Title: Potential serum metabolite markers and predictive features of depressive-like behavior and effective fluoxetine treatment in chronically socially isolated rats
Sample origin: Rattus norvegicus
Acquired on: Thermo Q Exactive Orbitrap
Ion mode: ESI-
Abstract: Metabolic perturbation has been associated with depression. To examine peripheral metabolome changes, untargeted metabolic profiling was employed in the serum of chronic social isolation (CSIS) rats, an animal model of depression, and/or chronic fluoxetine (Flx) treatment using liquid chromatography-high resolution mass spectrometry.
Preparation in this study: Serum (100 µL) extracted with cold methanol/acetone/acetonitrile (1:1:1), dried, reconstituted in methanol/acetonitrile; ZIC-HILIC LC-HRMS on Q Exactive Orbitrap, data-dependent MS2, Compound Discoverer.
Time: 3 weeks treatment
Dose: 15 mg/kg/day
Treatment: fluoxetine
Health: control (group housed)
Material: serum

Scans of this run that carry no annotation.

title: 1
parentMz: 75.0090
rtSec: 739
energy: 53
data:
  52.386: 8
  53.845: 8
  55.764: 10
  56.192: 8
  67.714: 8
  75.009: 100

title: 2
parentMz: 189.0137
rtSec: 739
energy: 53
data:
  60.053: 6
  61.988: 100
  69.901: 7
  91.977: 7
  104.036: 7
  157.201: 6

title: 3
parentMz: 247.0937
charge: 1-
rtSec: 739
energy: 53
data:
  57.058: 29
  59.936: 26
  74.025: 100
  128.037: 98
  141.068: 57
  247.092: 52

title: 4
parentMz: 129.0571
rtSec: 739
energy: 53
data:
  52.606: 70
  65.957: 76
  74.547: 100
  87.679: 88
  110.483: 91
  121.607: 89

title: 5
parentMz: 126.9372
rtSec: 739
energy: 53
data:
  54.090: 60
  79.541: 59
  82.137: 58
  82.947: 100
  113.189: 63

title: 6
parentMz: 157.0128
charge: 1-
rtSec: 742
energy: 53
data:
  53.183: 10
  68.882: 12
  72.465: 12
  89.025: 100
  154.516: 12

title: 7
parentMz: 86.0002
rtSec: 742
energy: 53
data:
  53.797: 19
  56.413: 20
  66.652: 20
  69.049: 22
  72.811: 18
  86.000: 100

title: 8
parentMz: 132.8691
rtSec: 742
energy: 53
data:
  59.143: 8
  67.632: 7
  68.166: 8
  77.673: 9
  122.416: 9
  128.057: 9
  128.430: 9
  132.869: 100

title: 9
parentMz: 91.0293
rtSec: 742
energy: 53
data:
  61.524: 29
  61.678: 29
  63.774: 31
  65.530: 34
  68.872: 31
  69.426: 28
  76.770: 32
  77.689: 35
  80.237: 34
  89.058: 30
  91.029: 100

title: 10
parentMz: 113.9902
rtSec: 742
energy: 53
data:
  70.030: 94
  91.976: 100
  98.416: 85
  101.895: 80
  102.745: 76

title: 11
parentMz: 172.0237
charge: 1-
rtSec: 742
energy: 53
data:
  61.988: 100
  69.574: 5
  79.794: 6
  99.173: 6
  168.003: 7

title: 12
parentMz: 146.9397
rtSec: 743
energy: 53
data:
  53.819: 29
  59.008: 29
  61.988: 100
  74.832: 30
  85.240: 36
  89.168: 32
  91.149: 32
  91.974: 42
  96.357: 30
  98.265: 28
  110.577: 34
  122.715: 38
  122.779: 32

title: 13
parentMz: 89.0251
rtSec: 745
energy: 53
data:
  71.014: 2
  87.009: 2
  89.025: 100

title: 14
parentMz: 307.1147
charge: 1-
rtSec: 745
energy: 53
data:
  52.791: 37
  53.633: 38
  61.522: 33
  69.654: 36
  145.063: 100
  182.517: 43

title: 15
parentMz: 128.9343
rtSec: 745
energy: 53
data:
  86.775: 100
  89.027: 78
  99.137: 77
  112.307: 70
  119.981: 76

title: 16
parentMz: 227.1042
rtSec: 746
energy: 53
data:
  66.034: 43
  127.089: 46
  155.084: 48
  224.907: 42
  227.104: 100

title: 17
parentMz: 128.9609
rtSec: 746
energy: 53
data:
  62.930: 87
  63.410: 75
  81.344: 79
  91.058: 100

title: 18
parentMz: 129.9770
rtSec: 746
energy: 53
data:
  61.988: 100
  72.136: 26
  72.208: 30
  78.967: 27
  92.369: 27
  110.648: 30
  111.081: 33

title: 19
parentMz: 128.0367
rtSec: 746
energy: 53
data:
  52.122: 38
  57.342: 37
  60.454: 37
  70.171: 37
  75.536: 39
  100.941: 41
  128.037: 100

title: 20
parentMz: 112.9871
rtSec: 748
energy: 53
data:
  52.734: 18
  68.996: 100
  73.768: 17
  83.263: 18
  84.579: 19
  94.991: 19
  97.855: 21

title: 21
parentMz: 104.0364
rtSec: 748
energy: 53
data:
  55.984: 10
  71.022: 11
  72.009: 62
  74.025: 100
  104.036: 59

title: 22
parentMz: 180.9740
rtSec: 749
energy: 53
data:
  51.628: 77
  51.681: 65
  54.246: 84
  91.975: 97
  107.381: 99
  108.494: 91
  157.818: 100

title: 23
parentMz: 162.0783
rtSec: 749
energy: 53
data:
  55.137: 31
  68.183: 39
  68.867: 34
  99.416: 45
  124.010: 41
  144.068: 59
  162.078: 100

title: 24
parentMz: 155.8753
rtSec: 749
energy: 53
data:
  50.649: 12
  56.271: 12
  57.976: 100
  63.969: 12
  67.858: 11
  68.653: 13
  155.875: 33

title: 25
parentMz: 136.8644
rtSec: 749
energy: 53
data:
  91.976: 23
  92.048: 100
  93.035: 63
  119.019: 24
  136.864: 65

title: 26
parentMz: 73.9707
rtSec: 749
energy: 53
data:
  63.399: 97
  69.387: 92
  71.104: 79
  73.971: 100

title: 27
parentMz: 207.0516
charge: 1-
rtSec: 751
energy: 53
data:
  65.090: 95
  76.084: 100
  83.001: 74
  91.032: 81

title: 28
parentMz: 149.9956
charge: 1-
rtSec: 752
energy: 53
data:
  63.670: 83
  66.509: 71
  96.969: 94
  108.370: 86
  125.467: 78
  134.253: 78
  141.881: 90
  149.995: 100

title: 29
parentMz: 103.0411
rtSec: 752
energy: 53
data:
  57.035: 31
  59.014: 87
  63.014: 30
  65.915: 30
  73.030: 59
  103.041: 100

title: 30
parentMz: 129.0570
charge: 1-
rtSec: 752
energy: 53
data:
  70.030: 64
  72.052: 55
  85.066: 100
  95.026: 61
  113.037: 87
  118.985: 55

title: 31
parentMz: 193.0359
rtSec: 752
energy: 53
data:
  71.765: 74
  91.974: 85
  121.319: 81
  129.441: 96
  137.990: 88
  186.230: 100

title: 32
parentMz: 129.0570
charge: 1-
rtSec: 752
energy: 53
data:
  50.873: 46
  73.453: 60
  85.067: 100
  114.021: 75

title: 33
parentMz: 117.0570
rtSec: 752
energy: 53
data:
  59.708: 62
  83.423: 67
  88.583: 72
  99.927: 100

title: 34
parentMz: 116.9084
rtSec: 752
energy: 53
data:
  54.507: 37
  54.593: 38
  55.786: 41
  65.112: 41
  66.164: 40
  71.050: 52
  85.265: 46
  99.927: 100

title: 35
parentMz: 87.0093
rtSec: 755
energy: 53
data:
  52.189: 16
  57.897: 18
  65.122: 19
  79.654: 19
  87.009: 100

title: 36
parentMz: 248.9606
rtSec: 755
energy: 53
data:
  63.059: 71
  85.110: 71
  98.229: 82
  116.484: 83
  184.766: 100

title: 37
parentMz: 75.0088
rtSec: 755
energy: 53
data:
  51.283: 6
  53.413: 9
  75.009: 100

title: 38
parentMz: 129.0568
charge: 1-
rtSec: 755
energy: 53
data:
  53.735: 42
  64.465: 42
  71.293: 44
  76.137: 45
  81.771: 43
  85.066: 100
  108.159: 55

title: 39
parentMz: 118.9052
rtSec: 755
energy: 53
data:
  58.156: 96
  78.298: 100
  100.467: 92
  100.982: 96

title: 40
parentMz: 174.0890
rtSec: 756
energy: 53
data:
  61.988: 100
  99.927: 6
  131.084: 41
  155.948: 5

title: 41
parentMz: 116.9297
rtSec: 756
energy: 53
data:
  98.043: 58
  99.927: 100
  101.105: 50
  116.930: 82

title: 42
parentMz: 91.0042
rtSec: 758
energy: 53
data:
  56.362: 83
  57.011: 70
  80.427: 93
  81.137: 100

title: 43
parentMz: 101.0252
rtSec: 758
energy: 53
data:
  59.014: 84
  59.965: 27
  61.981: 25
  73.030: 100
  101.026: 89

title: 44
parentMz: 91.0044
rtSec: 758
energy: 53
data:
  51.049: 80
  51.216: 78
  51.728: 86
  56.377: 84
  69.489: 77
  86.918: 100

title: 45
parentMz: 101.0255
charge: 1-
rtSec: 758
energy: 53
data:
  59.014: 60
  71.014: 32
  73.030: 100
  91.973: 32
  101.026: 47

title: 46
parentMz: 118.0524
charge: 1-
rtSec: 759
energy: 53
data:
  60.154: 15
  64.630: 14
  72.009: 68
  74.025: 100
  79.655: 17
  97.206: 17
  118.053: 40

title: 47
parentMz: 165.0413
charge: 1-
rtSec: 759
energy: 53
data:
  59.014: 26
  75.009: 100
  79.070: 15
  165.042: 55

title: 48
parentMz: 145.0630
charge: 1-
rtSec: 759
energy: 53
data:
  50.048: 49
  91.972: 56
  91.977: 55
  101.062: 51
  127.053: 74
  138.033: 64
  145.063: 100

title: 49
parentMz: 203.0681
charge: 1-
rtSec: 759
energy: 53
data:
  74.025: 100
  75.028: 57
  92.861: 62
  179.967: 60
  186.060: 87

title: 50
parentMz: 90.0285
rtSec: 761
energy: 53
data:
  63.294: 5
  66.606: 5
  75.826: 5
  81.539: 6
  90.028: 100

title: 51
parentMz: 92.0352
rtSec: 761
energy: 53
data:
  54.777: 9
  89.953: 10
  92.035: 100
